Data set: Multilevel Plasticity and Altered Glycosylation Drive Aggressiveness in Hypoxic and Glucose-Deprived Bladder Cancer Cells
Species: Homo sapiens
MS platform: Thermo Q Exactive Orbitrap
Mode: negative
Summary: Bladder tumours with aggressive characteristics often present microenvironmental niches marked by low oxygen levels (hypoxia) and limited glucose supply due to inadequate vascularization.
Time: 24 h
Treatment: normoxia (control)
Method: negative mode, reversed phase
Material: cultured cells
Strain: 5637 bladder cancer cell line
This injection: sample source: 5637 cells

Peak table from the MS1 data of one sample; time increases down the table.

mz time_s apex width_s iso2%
217.1084 167 2.9e5 11 -
259.0283 167 2.0e5 5 -
149.0238 167 8.3e4 13 -
321.8994 167 6.3e4 9 -
171.0197 167 6.2e4 9 -
211.0978 168 2.5e5 11 -
135.0444 168 1.8e5 25 -
163.8391 168 7.4e4 16 -
168.0299 169 1.3e5 14 -
152.9865 169 1.1e5 213 -
454.8219 169 7.7e4 30 -
338.9194 169 7.0e4 25 -
294.8802 169 6.7e4 24 -
264.9640 169 6.6e4 16 -
296.8312 169 6.5e4 16 -
172.1420 169 6.5e4 26 -
360.8415 169 5.3e4 13 -
210.9623 170 2.7e5 148 -
324.8472 170 1.5e5 203 -
518.8333 170 8.1e4 25 -
311.8597 170 5.6e4 9 -
261.1352 172 5.4e5 8 -
178.9688 172 1.3e5 38 -
175.0973 172 1.2e5 20 -
242.8764 172 1.1e5 139 -
175.9512 172 9.1e4 198 -
258.9527 172 8.3e4 46 -
283.8762 172 6.1e4 21 -
113.9881 172 6.0e4 7 -
200.1293 173 5.3e5 5 -
127.0757 173 2.1e5 11 -
229.1350 173 9.4e4 5 -
451.0284 173 8.8e4 7 -
270.9921 173 8.5e4 8 -
341.8374 173 6.4e4 26 -
150.9150 173 5.7e4 9 -
165.0553 174 4.8e5 7 -
168.9890 176 9.0e4 13 -
201.1132 176 8.6e4 5 -
207.9762 176 8.0e4 60 -
171.8708 176 7.5e4 17 -
249.9113 176 6.2e4 9 -
274.8913 176 6.1e4 24 -
145.0864 177 2.7e5 12 -
174.9426 177 1.2e5 138 -
174.9633 177 9.9e4 46 -
214.8621 177 9.3e4 115 -
146.9278 177 7.1e4 14 -
190.9131 177 7.1e4 13 -
308.9354 177 6.7e4 12 -
305.9104 177 6.2e4 26 -
328.8369 177 6.1e4 13 -
308.8869 177 5.9e4 16 -
192.8941 177 5.5e4 9 -
122.9871 178 1.8e5 211 -
267.9222 178 1.4e5 191 -
290.8623 178 1.1e5 185 -
187.9417 178 1.0e5 305 -
187.8540 178 7.3e4 16 -
138.8595 178 6.8e4 22 -
210.9499 180 5.8e5 256 -
167.9727 180 3.9e5 212 -
178.9895 180 1.4e5 38 -
311.8710 180 8.0e4 18 -
199.8942 180 6.8e4 16 -
423.1789 181 5.9e5 5 -
241.1087 181 1.9e5 5 -
178.9917 181 1.2e5 67 -
229.9644 181 1.0e5 164 -
308.7705 181 8.3e4 75 -
152.8944 181 8.2e4 25 -
369.8733 181 7.6e4 53 -
287.0458 181 7.0e4 10 -
397.8568 182 1.0e5 186 -
326.8435 182 7.4e4 25 -
324.7918 182 7.0e4 24 -
369.8623 182 5.9e4 14 -
255.8228 182 5.7e4 14 -
456.7567 182 5.5e4 7 -
303.0182 184 1.1e5 14 -
267.0917 184 9.6e4 5 -
218.9314 184 8.5e4 57 -
192.9496 184 8.3e4 12 -
246.9269 184 8.2e4 51 -
238.8588 184 8.0e4 33 -
198.9076 184 7.1e4 8 -
216.8853 184 6.8e4 10 -
320.9343 184 6.3e4 9 -
333.0926 185 6.1e5 5 -
370.8392 185 1.3e5 194 -
328.8860 185 1.1e5 173 -
178.9202 185 7.4e4 25 -
163.0398 185 7.3e4 22 -
177.9662 185 6.9e4 20 -
189.1131 186 3.0e5 9 -
214.8912 186 1.1e5 22 -
307.9380 186 6.2e4 50 -
154.0868 188 3.9e5 9 -
290.8044 188 7.0e4 12 -
278.9435 189 1.9e5 224 -
416.9818 189 1.7e5 5 -
534.8062 189 8.9e4 73 -
372.9896 189 6.1e4 13 -
271.0509 190 6.1e5 5 -
209.0796 190 4.2e5 7 -
275.0726 190 4.1e5 5 -
125.0964 190 3.0e5 5 -
281.0108 190 2.6e5 9 -
276.9944 190 2.4e5 5 -
304.0135 190 2.2e5 5 -
253.0157 190 7.4e4 7 -
305.9185 190 7.3e4 25 -
178.9696 191 1.3e5 39 -
235.9609 191 1.2e5 232 -
124.8849 191 7.2e4 38 -
146.0241 191 7.0e4 17 -
253.0759 193 1.4e5 8 -
193.0504 193 9.6e4 12 -
264.9642 193 7.4e4 31 -
157.8625 193 6.8e4 14 -
449.8488 193 6.4e4 38 -
195.9390 193 6.0e4 9 -
183.1025 194 1.4e5 10 -
283.8761 194 7.1e4 18 -
118.0038 194 6.3e4 25 -
173.1180 195 4.7e5 8 -
242.0409 195 3.3e5 5 -
290.8043 195 7.2e4 9 -
392.8482 195 6.4e4 14 -
164.9565 195 6.2e4 9 -
182.9545 197 6.2e5 208 -
324.8581 197 2.2e5 242 -
184.9503 197 7.1e4 9 -
274.8913 197 6.8e4 7 -
200.9653 198 3.6e5 204 -
229.9594 198 2.6e5 199 -
245.9510 198 1.7e5 177 -
242.9168 198 1.1e5 224 -
230.9644 198 1.1e5 195 -
296.8405 198 8.8e4 199 -
161.8421 198 8.4e4 63 -
538.7488 198 7.7e4 26 -
338.9193 198 6.9e4 20 -
179.0416 198 6.9e4 31 -
249.9113 198 6.9e4 14 -
155.1072 199 1.8e5 9 -
299.8360 199 7.4e4 33 -
238.9575 201 1.5e5 167 -
353.8498 201 1.3e5 217 -
245.1037 202 2.3e5 5 -
258.9527 202 6.8e4 14 -
326.8435 202 6.5e4 22 -
227.0929 203 2.7e5 8 -
454.1128 203 1.7e5 5 -
181.0539 203 1.4e5 7 -
257.1039 203 1.1e5 5 -
256.8390 203 8.5e4 136 -
120.8980 203 7.9e4 64 -
218.9315 203 7.2e4 9 -
245.0124 204 2.4e5 9 -
275.0460 204 1.8e5 9 -
266.8860 204 1.4e5 303 -
233.0616 204 1.3e5 5 -
155.0709 204 1.2e5 14 -
171.0198 204 6.9e4 35 -
257.9548 204 6.4e4 27 -
250.9880 206 2.3e5 8 -
266.9607 206 2.2e5 8 -
268.9194 206 1.2e5 186 -
255.0099 206 9.3e4 9 -
296.8312 206 6.5e4 23 -
195.8882 206 6.4e4 7 -
305.8616 206 6.1e4 7 -
191.9286 207 1.8e5 263 -
178.9695 207 1.1e5 53 -
148.9424 207 7.3e4 44 -
276.8976 208 1.2e5 200 -
174.9627 210 1.0e5 102 -
316.8257 210 7.9e4 89 -
159.9816 210 6.2e4 9 -
151.0395 211 4.5e5 22 -
280.9988 211 1.5e5 7 -
214.8905 211 1.1e5 21 -
296.9712 211 9.8e4 5 -
270.9129 211 7.1e4 14 -
246.9268 211 6.7e4 50 -
139.9774 211 6.3e4 8 -
112.9900 212 1.1e5 10 -
272.9597 212 9.8e4 17 -
146.9442 212 8.9e4 303 -
326.9045 212 6.8e4 10 -
335.8821 212 6.5e4 13 -
280.9416 214 3.8e5 194 -
348.9410 214 1.1e5 14 -
268.8748 214 7.6e4 35 -
172.1421 214 6.7e4 16 -
166.9933 215 5.2e5 13 -
312.9477 215 1.4e5 12 -
220.9625 215 9.9e4 10 -
222.8995 215 8.1e4 101 -
